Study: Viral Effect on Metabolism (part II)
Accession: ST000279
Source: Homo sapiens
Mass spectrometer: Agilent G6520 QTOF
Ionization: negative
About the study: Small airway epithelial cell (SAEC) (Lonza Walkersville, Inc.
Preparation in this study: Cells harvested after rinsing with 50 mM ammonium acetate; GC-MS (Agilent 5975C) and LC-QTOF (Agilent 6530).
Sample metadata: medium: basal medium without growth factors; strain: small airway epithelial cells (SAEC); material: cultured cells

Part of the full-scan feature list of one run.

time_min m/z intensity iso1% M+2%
8.08 384.143 2.0e3 - -
8.08 359.126 1.1e3 - -
8.08 681.161 9.4e2 - -
8.09 439.185 1.0e3 - -
8.11 513.109 1.3e3 - -
8.13 557.090 1.0e3 - -
8.14 129.049 1.7e3 - -
8.14 555.095 1.6e3 - -
8.14 372.082 1.0e3 - -
8.16 389.040 1.8e3 - -
8.16 539.121 1.7e3 25 48
8.16 233.043 1.2e3 - -
8.18 373.067 2.4e3 - -
8.18 211.068 2.0e3 - -
8.19 984.993 1.5e3 - -
8.19 969.000 1.3e3 - -
8.19 867.001 9.9e2 - -
8.23 225.002 1.1e3 - -
8.24 267.072 1.3e3 - -
8.24 480.967 9.4e2 - -
8.26 233.001 9.5e2 - -
8.28 446.999 1.2e3 - -
8.33 430.999 1.3e3 - -
8.34 339.034 1.1e3 - -
8.36 263.051 2.0e3 - -
8.36 444.990 1.8e3 - -
8.38 317.094 1.1e3 - -
8.41 267.068 1.0e3 - -
8.43 347.084 1.0e3 - -
8.44 241.217 2.7e3 - -
8.44 997.013 2.1e3 - -
8.44 429.027 1.8e3 - -
8.44 311.169 1.7e3 - -
8.44 325.184 1.7e3 - -
8.44 365.263 1.6e3 - -
8.44 969.003 1.4e3 - -
8.44 882.997 1.4e3 - -
8.44 269.247 1.4e3 - -
8.44 706.994 1.3e3 - -
8.44 339.198 1.3e3 - -
8.44 605.996 1.2e3 - -
8.44 347.011 9.6e2 - -
8.46 204.023 2.2e3 - -
8.46 380.975 1.6e3 - -
8.46 129.046 1.5e3 - -
8.46 339.039 1.1e3 - -
8.46 276.954 1.1e3 - -
8.48 365.267 1.2e3 - -
8.48 278.950 1.1e3 - -
8.49 262.065 9.3e2 - -
8.49 319.028 9.2e2 - -
8.51 431.008 1.1e3 - -
8.51 344.984 9.0e2 - -
8.53 146.174 1.1e3 - -
8.53 336.906 1.0e3 - -
8.54 332.060 1.2e3 - -
8.54 372.130 1.0e3 - -
8.56 216.067 1.1e3 - -
8.56 297.028 9.3e2 - -
8.59 162.839 2.0e3 - -
8.59 244.985 1.1e3 - -
8.59 486.251 9.2e2 - -
8.61 257.073 1.0e3 - -
8.63 262.976 2.1e3 - -
8.63 544.962 1.2e3 - -
8.64 235.178 9.5e2 - -
8.66 251.070 2.1e3 - -
8.68 206.020 1.1e3 - -
8.68 310.083 1.1e3 - -
8.69 549.186 1.3e3 - -
8.71 406.076 9.1e2 - -
8.74 225.081 1.3e3 - -
8.74 413.106 1.2e3 - -
8.74 413.054 1.2e3 - -
8.74 253.020 1.0e3 - -
8.74 275.053 9.5e2 - -
8.78 404.073 1.3e3 - -
8.79 535.168 2.5e3 - -
8.79 521.153 1.4e3 - -
8.79 406.071 1.3e3 - -
8.79 223.015 1.0e3 - -
8.79 543.156 9.9e2 - -
8.79 164.835 9.8e2 - -
8.79 318.937 9.7e2 - -
8.81 297.030 1.3e3 - -
8.81 286.101 1.2e3 - -
8.81 320.935 1.0e3 - -
8.81 271.154 1.0e3 - -
8.84 315.113 9.1e2 - -
8.86 262.061 1.8e3 - -
8.86 318.059 1.1e3 - -
8.88 339.035 2.0e3 - -
8.88 486.248 9.1e2 - -
8.89 194.989 1.1e3 - -
8.91 470.251 1.5e3 43 -
8.91 170.833 1.2e3 - -
8.91 388.821 1.1e3 - -
8.93 461.266 1.0e3 - -
8.94 250.039 2.0e3 - -
8.94 421.095 1.6e3 - -
